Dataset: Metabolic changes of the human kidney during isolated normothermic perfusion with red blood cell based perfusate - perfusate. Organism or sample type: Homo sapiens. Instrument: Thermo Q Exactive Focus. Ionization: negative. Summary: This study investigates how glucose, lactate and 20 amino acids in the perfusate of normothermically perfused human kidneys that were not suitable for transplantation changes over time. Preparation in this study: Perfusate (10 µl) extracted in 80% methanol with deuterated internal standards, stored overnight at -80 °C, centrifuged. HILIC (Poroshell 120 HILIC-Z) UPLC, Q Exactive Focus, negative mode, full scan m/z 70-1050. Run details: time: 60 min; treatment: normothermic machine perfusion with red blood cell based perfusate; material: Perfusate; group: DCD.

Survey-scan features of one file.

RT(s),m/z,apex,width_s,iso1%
102,483.936,3.4e4,3,-
102,446.189,1.3e5,8,25
102,799.035,7.5e4,4,-
102,135.047,6.1e4,18,-
102,243.085,5.1e4,7,-
102,205.105,4.3e4,2,-
102,136.034,3.0e4,7,-
102,263.088,3.0e4,2,-
103,129.019,2.2e5,24,-
103,259.028,1.5e5,8,-
103,255.091,1.0e5,8,-
103,341.195,5.5e4,3,-
103,481.939,4.5e4,4,-
103,127.040,4.5e4,16,-
103,227.090,3.8e4,5,-
103,254.015,3.8e4,7,-
103,243.899,1.8e5,5,-
103,245.895,6.3e4,5,-
103,113.061,3.8e4,7,-
103,300.094,3.6e4,13,-
103,214.022,3.6e4,16,-
103,153.055,3.5e4,8,-
103,222.098,3.2e4,3,-
103,244.119,6.1e4,8,-
103,344.037,5.8e4,6,-
103,125.900,5.5e4,10,-
103,162.110,5.2e4,5,-
103,247.118,4.3e4,5,-
103,192.856,4.0e4,9,-
103,85.066,3.7e4,5,-
103,199.098,3.1e4,5,-
103,446.960,2.9e4,4,-
104,230.870,2.2e5,21,-
104,190.859,5.7e4,7,-
104,145.087,5.2e4,9,-
104,172.106,3.5e4,10,-
104,404.058,3.0e4,5,-
104,123.902,1.8e5,22,-
104,159.048,1.8e5,6,-
104,236.971,7.3e4,18,-
104,117.056,5.4e4,18,-
104,444.963,4.6e4,4,-
104,226.996,9.9e4,4,-
104,480.940,6.4e4,4,-
104,125.900,6.0e4,4,-
104,243.135,5.9e4,8,-
104,208.935,5.4e4,6,-
105,169.834,2.1e5,8,-
105,216.880,1.5e5,8,-
105,163.840,1.2e5,12,-
105,229.119,1.0e5,10,-
105,218.876,7.7e4,8,-
105,92.034,7.5e4,31,-
105,482.937,6.8e4,4,-
105,321.041,6.1e4,4,-
105,195.851,3.5e4,7,-
105,143.869,3.4e4,8,-
105,173.829,3.0e4,7,-
105,220.873,3.0e4,7,-
105,167.837,1.8e5,8,-
105,136.863,1.5e5,10,-
105,165.837,1.2e5,12,-
106,193.854,1.3e5,7,-
106,171.832,1.1e5,9,-
107,157.976,3.5e4,28,-
107,125.900,4.2e4,4,-
108,209.949,2.9e4,7,-
108,277.217,4.5e4,5,-
109,161.072,4.1e4,17,-
109,153.992,3.5e4,24,-
109,131.062,3.4e4,14,-
109,256.377,3.4e4,11,-
109,287.082,3.1e4,6,-
109,134.080,3.0e4,18,-
111,488.970,4.2e4,6,-
111,434.991,4.8e4,9,-
111,345.054,3.9e4,13,-
111,390.048,2.5e5,12,-
111,153.868,9.4e4,9,-
111,180.842,7.0e4,14,-
111,155.866,6.2e4,9,-
111,432.994,5.3e4,9,-
111,423.067,4.3e4,8,-
111,125.900,4.2e4,4,-
111,333.131,3.6e4,14,-
112,138.890,6.8e4,11,-
112,178.844,6.2e4,14,-
113,392.044,1.0e5,7,-
113,159.076,6.8e4,17,-
113,194.093,4.7e4,21,-
113,192.078,4.6e4,19,-
113,421.070,1.1e5,9,-
113,163.896,8.8e4,8,-
114,208.790,3.3e4,11,-
114,210.088,1.3e5,11,-
114,407.033,6.1e4,13,-
114,177.905,5.6e4,16,-
114,121.944,1.9e5,20,-
114,151.043,1.1e5,33,-
114,208.921,4.7e4,11,-
115,165.894,9.0e4,9,-
115,381.016,2.9e4,7,-
115,216.854,1.3e5,12,-
115,201.906,4.3e4,10,-
115,221.971,2.9e4,5,-
115,152.939,4.6e4,8,-
115,344.037,3.2e4,4,-
115,201.983,3.2e4,7,-
116,172.958,2.5e5,8,-
116,100.933,1.4e5,8,-
116,124.984,1.1e5,11,-
116,212.002,3.6e4,4,-
116,186.974,3.2e4,9,-
116,336.071,1.0e5,9,-
116,128.950,7.2e4,7,-
116,338.067,4.1e4,8,-
116,232.979,4.0e4,5,-
116,131.974,3.5e4,6,-
116,368.082,3.0e4,4,-
116,217.854,2.9e4,9,-
117,131.944,1.4e5,7,-
117,176.984,8.5e4,5,-
117,113.926,8.0e4,9,-
117,197.038,6.1e4,11,-
117,99.926,5.0e4,7,-
117,280.070,4.6e4,11,-
117,132.942,4.0e4,5,-
117,287.081,3.2e4,4,-
117,256.994,7.3e4,12,-
117,254.997,5.8e4,11,-
117,159.158,4.8e4,4,-
117,231.921,3.8e4,17,-
117,205.160,1.6e5,22,-
117,207.012,6.2e4,6,-
117,249.099,4.5e4,6,-
117,179.902,3.5e4,12,-
117,201.017,3.0e4,5,-
118,116.972,2.6e5,10,-
118,260.023,1.6e5,6,-
118,235.974,3.2e4,5,-
118,99.973,3.2e4,6,-
118,156.001,2.5e5,7,-
118,158.049,1.7e5,7,-
118,120.035,1.2e5,8,-
118,239.096,1.0e5,7,-
118,160.046,5.9e4,7,-
118,151.061,4.2e4,6,-
118,173.990,3.7e4,5,-
118,88.004,3.6e4,6,-
118,278.073,3.3e4,6,-
118,206.163,3.1e4,9,-
119,118.969,8.4e4,9,-
119,217.034,3.7e4,4,-
119,341.194,4.5e4,7,-
119,192.034,4.2e4,4,-
119,201.066,3.0e4,5,-
120,222.080,2.1e5,7,-
120,297.153,1.9e5,7,-
120,309.280,1.1e5,3,-
120,339.326,7.0e4,3,-
120,340.203,5.8e4,7,-
120,140.986,5.7e4,10,-
120,367.358,1.3e5,4,-
120,171.012,1.2e5,3,-
120,219.058,1.1e5,8,-
120,305.248,9.8e4,3,-
120,309.174,7.8e4,7,-
120,185.049,5.6e4,6,-
120,194.049,4.7e4,7,-
120,341.205,4.6e4,2,-
120,99.962,4.0e4,13,-
120,399.221,4.0e4,2,-
120,375.221,2.4e5,2,-
120,311.295,2.4e5,3,23
120,365.267,1.5e5,2,-
120,343.266,1.2e5,2,-
120,301.217,1.1e5,2,-
120,339.209,1.1e5,2,-
120,307.264,9.0e4,3,-
120,363.251,8.0e4,2,-
120,199.064,7.5e4,7,-
120,381.373,7.1e4,3,-
120,180.033,6.7e4,7,-
120,341.250,5.9e4,1,-
120,110.976,5.7e4,7,-
120,295.264,5.5e4,2,-
120,212.839,5.2e4,9,-
120,342.271,4.6e4,1,-
120,133.992,4.6e4,3,-
120,76.970,3.7e4,7,-
120,258.991,3.5e4,14,-
120,266.089,3.4e4,6,-
121,339.199,2.6e5,7,-
121,343.285,2.4e5,2,-
121,539.505,1.6e5,2,-
121,213.964,1.6e5,8,-
121,179.057,1.6e5,3,-
121,137.024,1.5e5,2,-
121,341.222,1.3e5,2,-
121,236.096,1.3e5,7,-
121,225.069,1.2e5,2,-
121,344.286,1.1e5,2,-
121,97.965,1.0e5,11,-
121,363.209,1.0e5,2,-
121,215.033,1.0e5,8,-
121,326.048,9.7e4,4,-
121,349.205,9.4e4,2,-
121,197.060,9.4e4,7,-
121,329.270,8.9e4,2,-
121,341.269,7.8e4,4,-
121,395.389,7.4e4,3,-
121,365.237,6.9e4,1,-
121,236.056,6.8e4,15,-
121,157.006,6.8e4,8,-
121,297.280,6.6e4,2,-
121,250.112,5.7e4,7,-
121,204.029,5.6e4,4,-
121,270.088,5.0e4,7,-
121,266.804,4.8e4,15,-
121,270.798,4.7e4,18,-
121,434.893,4.5e4,3,-
121,95.980,4.2e4,7,-
121,169.063,4.0e4,9,-
121,210.931,3.8e4,12,-
121,313.191,2.5e5,2,-
121,337.236,2.5e5,2,-
121,511.473,2.0e5,1,-
121,349.352,1.9e5,2,-
121,239.202,1.7e5,2,-
121,280.992,1.7e5,2,-
121,301.238,1.5e5,2,-
121,446.189,1.2e5,7,-
121,315.041,1.2e5,7,-
121,329.922,1.1e5,9,-
121,187.097,1.0e5,2,-
121,174.887,1.0e5,9,-
121,542.319,9.8e4,2,-
121,289.194,8.9e4,2,-
121,315.189,8.8e4,2,-
121,171.008,8.5e4,7,-
121,131.973,8.2e4,6,-
121,279.994,7.3e4,1,-
121,268.801,7.3e4,16,-
121,214.047,6.5e4,3,-
121,537.489,6.1e4,2,-
121,285.134,5.9e4,1,-
121,378.312,5.9e4,1,-
121,192.990,5.5e4,5,-
121,131.957,5.1e4,7,-
121,187.028,4.6e4,1,-
121,302.066,4.5e4,7,-
121,567.535,4.3e4,1,-
121,359.064,4.0e4,9,-
121,298.156,4.0e4,6,-
121,136.991,3.9e4,7,-
121,202.960,3.8e4,9,-
121,140.047,3.5e4,8,-
121,202.997,3.0e4,3,-
121,166.860,2.9e4,10,-
121,225.186,2.4e5,2,-
121,213.186,2.1e5,3,-
121,313.386,2.0e5,2,-
121,327.254,1.9e5,2,-
121,229.058,1.9e5,4,-
121,336.374,1.7e5,2,-
121,510.611,1.6e5,2,-
121,292.344,1.0e5,2,-
121,152.002,1.0e5,2,-
121,312.329,9.9e4,1,-
121,338.961,9.4e4,2,-
121,404.014,8.7e4,4,-
121,439.969,8.3e4,12,-
121,124.991,8.3e4,7,-
121,337.205,8.1e4,2,-
121,248.080,7.6e4,3,-
121,289.341,7.4e4,2,-
121,173.082,7.2e4,3,-
121,300.376,7.2e4,2,-
121,251.352,7.1e4,2,-
121,418.059,6.5e4,4,-
121,302.985,6.0e4,2,-
121,246.075,5.5e4,1,-
121,397.332,5.3e4,3,-
121,313.238,5.0e4,4,-
121,425.364,4.8e4,4,-
121,340.958,4.8e4,1,-
121,287.223,4.8e4,2,-
121,295.108,4.4e4,6,-
121,266.151,4.3e4,7,-
121,251.201,4.1e4,2,-
121,176.884,3.8e4,9,-
121,211.134,3.7e4,12,-
122,272.063,1.4e5,9,-
122,168.053,1.1e5,9,-
122,154.881,8.1e4,10,-
122,238.343,6.1e4,2,-
122,157.976,5.6e4,3,-
122,384.007,5.5e4,4,-
122,333.220,4.5e4,3,-
122,258.921,4.3e4,8,-
122,119.980,3.6e4,10,-
122,152.884,2.6e5,12,-
122,150.886,2.3e5,15,-
122,241.012,1.4e5,4,-
122,131.974,1.1e5,2,-
122,136.878,1.1e5,9,-
122,108.902,1.1e5,12,-
122,178.959,9.8e4,10,-
122,208.845,7.7e4,17,-
122,233.918,5.9e4,12,-
122,197.155,5.0e4,3,-
122,223.170,4.7e4,2,-
122,222.314,4.5e4,2,-
122,411.026,4.1e4,2,-
122,116.004,2.1e5,110,-
122,297.243,2.1e5,4,-
122,185.154,1.6e5,3,-
122,118.001,1.4e5,110,-
122,145.051,1.0e5,3,-
122,210.842,9.9e4,15,-
122,110.899,7.5e4,10,-
122,228.963,5.3e4,13,-
122,243.009,4.9e4,3,-
122,252.039,3.6e4,8,-
123,299.259,9.0e4,3,-
123,183.139,8.9e4,3,-
123,437.972,7.7e4,7,-
123,135.093,6.9e4,42,-
123,299.222,3.2e4,2,-
123,163.040,5.1e4,5,-
123,319.152,5.0e4,25,-
123,125.900,4.4e4,7,-
123,161.071,3.1e4,49,-
123,140.009,2.9e4,42,-
123,210.088,1.1e5,40,-
123,217.144,1.0e5,3,-
123,269.212,8.2e4,5,-
123,213.149,7.4e4,8,-
123,356.171,7.0e4,2,-
123,116.010,5.8e4,25,-
123,295.228,5.4e4,3,-
123,139.017,4.1e4,8,-
123,227.129,4.1e4,24,-
123,577.483,3.7e4,6,-
123,333.131,3.6e4,8,-
123,209.129,3.6e4,9,-
123,182.825,3.3e4,5,-
123,153.092,3.2e4,3,-
123,311.222,3.2e4,5,-
124,221.104,1.7e5,24,-
124,271.228,1.6e5,4,-
124,448.089,7.9e4,4,-
124,169.834,7.9e4,40,-
124,155.108,6.9e4,7,-
124,236.105,6.7e4,3,-
124,235.120,5.6e4,10,-
124,126.905,4.5e4,11,-
124,221.155,4.3e4,2,-
124,180.842,4.2e4,5,-
124,178.844,3.9e4,5,-
124,447.348,3.8e4,7,-
124,449.363,3.8e4,6,-
124,193.108,1.4e5,3,-
124,495.405,4.6e4,5,-
124,192.078,4.3e4,40,-
124,155.866,3.5e4,14,-
125,225.111,9.2e4,4,-
125,153.868,5.5e4,11,-
125,171.832,3.8e4,53,-
125,150.112,3.5e4,11,-
125,138.875,1.1e5,10,-
125,434.991,1.0e5,5,-
125,347.051,5.9e4,7,-
125,178.815,5.6e4,6,-
125,199.134,4.1e4,14,-
125,490.966,3.4e4,5,-
125,595.494,1.4e5,8,-
125,417.067,8.6e4,8,-
125,167.108,8.0e4,6,-
125,243.197,7.7e4,5,-
125,241.181,4.9e4,6,-
125,445.332,4.3e4,5,-
125,575.468,4.0e4,6,-
125,241.145,2.9e4,5,-
126,432.994,1.1e5,5,-
126,140.873,6.1e4,8,-
126,183.102,4.6e4,9,-
126,194.093,4.5e4,42,-
126,488.970,7.6e4,5,-
126,215.057,5.8e4,6,-
126,136.899,4.7e4,5,-
126,191.107,4.2e4,8,-
126,127.076,3.7e4,17,-
126,139.113,3.3e4,13,-
126,247.084,3.2e4,6,-
126,127.001,5.1e4,9,-
127,226.018,2.7e5,7,-
127,113.097,2.5e5,18,-
127,182.028,1.7e5,7,12
127,150.002,1.1e5,7,-
